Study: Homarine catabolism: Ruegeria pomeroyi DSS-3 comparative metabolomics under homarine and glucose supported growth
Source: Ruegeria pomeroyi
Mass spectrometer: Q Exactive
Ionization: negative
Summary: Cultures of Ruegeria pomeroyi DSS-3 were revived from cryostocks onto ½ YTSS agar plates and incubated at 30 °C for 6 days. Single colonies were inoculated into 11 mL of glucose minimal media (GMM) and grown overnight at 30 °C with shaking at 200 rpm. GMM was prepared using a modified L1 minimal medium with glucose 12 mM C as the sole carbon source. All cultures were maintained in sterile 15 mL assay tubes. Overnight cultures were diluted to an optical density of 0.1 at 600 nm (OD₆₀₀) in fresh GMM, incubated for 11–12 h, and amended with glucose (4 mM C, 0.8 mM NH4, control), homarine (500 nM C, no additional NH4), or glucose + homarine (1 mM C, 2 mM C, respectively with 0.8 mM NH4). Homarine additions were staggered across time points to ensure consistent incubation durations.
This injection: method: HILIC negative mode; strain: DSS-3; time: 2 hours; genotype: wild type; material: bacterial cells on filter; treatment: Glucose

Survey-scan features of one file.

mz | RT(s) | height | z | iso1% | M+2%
105.0446 | 429 | 6.7e5 | - | - | -
122.0348 | 429 | 6.6e5 | - | - | -
150.0663 | 429 | 5.5e5 | - | - | -
136.0506 | 429 | 5.2e5 | - | - | -
146.0714 | 429 | 5.2e5 | - | - | -
186.0778 | 429 | 5.1e5 | - | - | -
90.0085 | 429 | 5.0e5 | - | - | -
200.0936 | 429 | 4.8e5 | - | - | -
162.0664 | 429 | 4.8e5 | - | - | -
172.0620 | 429 | 4.6e5 | - | - | -
119.0239 | 429 | 4.5e5 | - | - | -
92.0242 | 429 | 4.4e5 | - | - | -
126.9970 | 431 | 2.1e6 | - | - | -
75.0075 | 432 | 1.0e6 | - | - | -
194.9052 | 439 | 5.3e5 | - | - | -
116.9273 | 440 | 5.4e5 | - | - | -
145.0510 | 440 | 4.6e5 | - | - | -
96.9762 | 442 | 7.4e5 | - | - | -
172.9571 | 443 | 4.0e6 | - | - | -
61.9871 | 443 | 2.4e6 | - | - | -
154.9464 | 443 | 1.4e6 | - | - | -
81.0445 | 443 | 1.1e6 | - | - | -
173.9567 | 443 | 4.4e5 | - | - | -
232.9243 | 444 | 6.5e5 | - | - | -
96.9762 | 454 | 6.7e5 | - | - | -
95.9789 | 462 | 1.0e6 | - | - | -
96.9762 | 463 | 6.8e5 | - | - | -
180.8413 | 463 | 4.2e5 | - | - | -
78.9176 | 465 | 1.8e7 | - | - | -
140.9182 | 465 | 1.5e6 | - | - | -
178.8433 | 465 | 4.4e5 | - | - | -
80.9156 | 466 | 2.1e7 | - | - | -
254.8819 | 466 | 2.5e6 | - | - | -
95.9789 | 468 | 1.0e6 | - | - | -
109.0394 | 472 | 6.0e5 | - | - | -
106.0398 | 473 | 9.7e6 | 1 | 4 | -
61.9952 | 473 | 4.9e6 | - | - | -
107.0351 | 473 | 4.8e6 | - | - | -
61.9871 | 473 | 3.1e6 | - | - | -
132.0556 | 473 | 2.8e6 | 1 | 6 | -
121.0508 | 473 | 1.7e6 | - | - | -
142.9162 | 473 | 1.7e6 | - | - | -
145.0510 | 473 | 1.6e6 | - | - | -
166.0535 | 473 | 1.6e6 | - | - | -
75.0075 | 473 | 1.6e6 | - | - | -
83.0238 | 473 | 1.6e6 | - | - | -
91.0289 | 473 | 1.1e6 | - | - | -
120.0555 | 473 | 1.0e6 | - | - | -
131.0352 | 473 | 9.9e5 | - | - | -
82.0398 | 473 | 9.7e5 | - | - | -
133.0509 | 473 | 9.5e5 | - | - | -
171.0668 | 473 | 9.4e5 | - | - | -
157.0510 | 473 | 9.0e5 | - | - | -
148.0507 | 473 | 8.5e5 | - | - | -
130.0400 | 473 | 8.2e5 | - | - | -
134.0349 | 473 | 8.1e5 | - | - | -
118.0399 | 473 | 8.0e5 | - | - | -
175.0617 | 473 | 7.6e5 | - | - | -
136.0505 | 473 | 7.5e5 | - | - | -
159.0667 | 473 | 7.3e5 | - | - | -
105.0446 | 473 | 7.2e5 | - | - | -
163.0616 | 473 | 7.0e5 | - | - | -
147.0666 | 473 | 6.6e5 | - | - | -
150.0663 | 473 | 6.6e5 | - | - | -
66.0085 | 473 | 6.3e5 | - | - | -
122.0349 | 473 | 5.9e5 | - | - | -
146.0714 | 473 | 5.1e5 | - | - | -
162.0663 | 473 | 4.6e5 | - | - | -
186.0778 | 473 | 4.4e5 | - | - | -
92.0242 | 473 | 4.4e5 | - | - | -
123.0552 | 473 | 4.4e5 | - | - | -
177.0774 | 473 | 4.3e5 | - | - | -
156.0115 | 474 | 5.2e6 | 1 | 8 | 4
80.9639 | 474 | 6.6e5 | - | - | -
252.8840 | 480 | 2.5e6 | - | - | -
140.9182 | 480 | 1.1e6 | - | - | -
96.9762 | 483 | 7.4e5 | - | - | -
75.0075 | 484 | 9.9e5 | - | - | -
61.9871 | 488 | 1.5e6 | - | - | -
330.8615 | 488 | 9.2e5 | - | - | -
107.0355 | 488 | 4.3e5 | - | - | -
81.0445 | 490 | 9.5e5 | - | - | -
332.8593 | 492 | 9.2e5 | - | - | -
61.9871 | 495 | 2.2e6 | - | - | -
81.0445 | 495 | 8.6e5 | - | - | -
154.9464 | 497 | 7.5e5 | - | - | -
96.9762 | 497 | 6.9e5 | - | - | -
172.9571 | 498 | 2.1e6 | - | - | -
96.9762 | 504 | 6.7e5 | - | - | -
75.0075 | 508 | 7.6e5 | - | - | -
134.8936 | 508 | 6.8e5 | - | - | -
96.9762 | 510 | 5.5e5 | - | - | -
81.0445 | 513 | 6.8e5 | - | - | -
75.0075 | 515 | 7.5e5 | - | - | -
81.0446 | 515 | 5.9e5 | - | - | -
61.9871 | 520 | 1.6e6 | - | - | -
83.0238 | 522 | 6.9e5 | - | - | -
153.0386 | 524 | 1.0e6 | - | - | -
134.8936 | 527 | 1.3e6 | - | - | -
130.9562 | 527 | 6.0e5 | - | - | -
94.9238 | 527 | 4.7e5 | - | - | -
61.9871 | 528 | 2.1e6 | - | - | -
259.1299 | 530 | 1.1e6 | - | - | -
94.9238 | 542 | 6.4e5 | - | - | -
330.9190 | 543 | 6.5e5 | - | - | -
107.0351 | 547 | 1.5e6 | - | - | -
132.0557 | 547 | 1.1e6 | 1 | 8 | -
121.0508 | 547 | 5.8e5 | - | - | -
145.0510 | 547 | 5.0e5 | - | - | -
171.0667 | 547 | 4.3e5 | - | - | -
94.9238 | 553 | 6.6e5 | - | - | -
61.9871 | 558 | 2.5e6 | - | - | -
70.9448 | 572 | 7.2e5 | - | - | -
72.9419 | 572 | 5.9e5 | - | - | -
75.0075 | 572 | 5.7e5 | - | - | -
96.9685 | 579 | 5.3e6 | - | - | -
92.9268 | 581 | 9.8e5 | - | - | -
167.0202 | 584 | 2.4e6 | 1 | 6 | -
98.9656 | 584 | 2.1e6 | - | - | -
245.1141 | 585 | 2.4e6 | 1 | 13 | -
94.9238 | 586 | 7.0e5 | - | - | -
149.0445 | 587 | 6.7e5 | 1 | 7 | -
130.9562 | 591 | 4.9e5 | - | - | -
130.8881 | 592 | 7.7e5 | 1 | 14 | 43
128.8910 | 592 | 6.9e5 | 1 | 13 | -
209.9337 | 593 | 5.8e5 | - | - | -
208.9341 | 595 | 5.9e6 | 1 | 1 | 43
286.9119 | 598 | 1.2e6 | - | - | -
288.9089 | 598 | 6.1e5 | - | - | -
61.9870 | 599 | 2.0e6 | - | - | -
81.0445 | 599 | 7.1e5 | - | - | -
109.0395 | 600 | 6.0e5 | - | - | -
61.9870 | 602 | 2.1e6 | - | - | -
107.0351 | 603 | 8.7e5 | - | - | -
96.9762 | 605 | 7.4e5 | - | - | -
75.0075 | 607 | 6.7e5 | - | - | -
166.0535 | 609 | 6.4e5 | - | - | -
81.0445 | 610 | 6.6e5 | - | - | -
128.0314 | 613 | 1.2e6 | - | - | -
61.9870 | 616 | 2.2e6 | - | - | -
96.9685 | 616 | 1.5e6 | - | - | -
81.0445 | 616 | 6.6e5 | - | - | -
98.9656 | 616 | 5.8e5 | - | - | -
116.9273 | 616 | 4.3e5 | - | - | -
96.9685 | 628 | 4.3e5 | - | - | -
106.0398 | 630 | 2.2e6 | - | - | -
61.9870 | 632 | 1.9e6 | - | - | -
81.0445 | 633 | 7.0e5 | - | - | -
61.9870 | 635 | 1.9e6 | - | - | -
310.9021 | 638 | 8.8e5 | - | - | -
75.0075 | 640 | 7.5e5 | - | - | -
232.9243 | 644 | 1.6e6 | - | - | -
81.0445 | 644 | 6.8e5 | - | - | -
172.9571 | 645 | 8.4e6 | - | - | -
173.9567 | 645 | 8.8e5 | - | - | -
174.9539 | 647 | 6.3e5 | - | - | -
154.9464 | 648 | 2.9e6 | - | - | -
61.9870 | 648 | 1.7e6 | - | - | -
292.8915 | 648 | 5.1e5 | - | - | -
121.0283 | 654 | 1.0e6 | - | - | -
165.0184 | 655 | 2.5e6 | 1 | 12 | -
75.0075 | 655 | 6.6e5 | - | - | -
127.0502 | 662 | 6.2e5 | - | - | -
145.0608 | 663 | 8.1e6 | 1 | 6 | -
319.0270 | 663 | 1.0e6 | 1 | 14 | 7
91.0579 | 663 | 4.8e5 | - | - | -
75.0075 | 664 | 6.9e5 | - | - | -
351.0410 | 667 | 1.5e6 | 1 | 14 | -
61.9870 | 674 | 1.8e6 | - | - | -
662.1022 | 674 | 8.2e5 | 1 | 26 | -
188.0557 | 677 | 1.7e6 | 1 | 8 | -
397.9883 | 677 | 4.4e5 | - | - | -
106.0398 | 681 | 2.5e6 | - | - | -
107.0351 | 681 | 8.8e5 | - | - | -
306.0766 | 682 | 2.9e6 | 1 | 13 | -
83.0238 | 682 | 8.1e5 | - | - | -
81.0446 | 682 | 7.9e5 | - | - | -
109.0395 | 682 | 7.1e5 | - | - | -
61.0171 | 682 | 4.6e5 | - | - | -
61.0165 | 683 | 4.3e5 | - | - | -
129.0375 | 684 | 8.1e5 | - | - | -
75.0075 | 688 | 9.8e5 | - | - | -
95.9789 | 689 | 1.5e6 | - | - | -
102.0548 | 690 | 2.1e7 | - | - | -
315.0812 | 690 | 1.7e6 | - | - | -
129.0376 | 690 | 1.6e6 | 1 | 12 | -
186.0251 | 690 | 6.0e5 | - | - | -
146.0448 | 691 | 1.9e8 | 1 | 6 | 1
315.0688 | 692 | 7.4e5 | 1 | 27 | 26
293.0991 | 692 | 4.4e5 | - | - | -
128.0342 | 693 | 2.8e7 | - | - | -
106.0398 | 693 | 2.0e6 | - | - | -
168.0269 | 693 | 1.4e6 | - | - | -
147.0418 | 693 | 7.2e5 | - | - | -
103.0582 | 694 | 9.8e5 | - | - | -
61.0006 | 694 | 5.0e5 | - | - | -
76.9688 | 695 | 2.9e6 | - | - | -
94.9793 | 696 | 3.0e7 | - | - | -
96.9762 | 696 | 1.1e6 | - | - | -
320.0111 | 700 | 1.4e6 | - | - | -
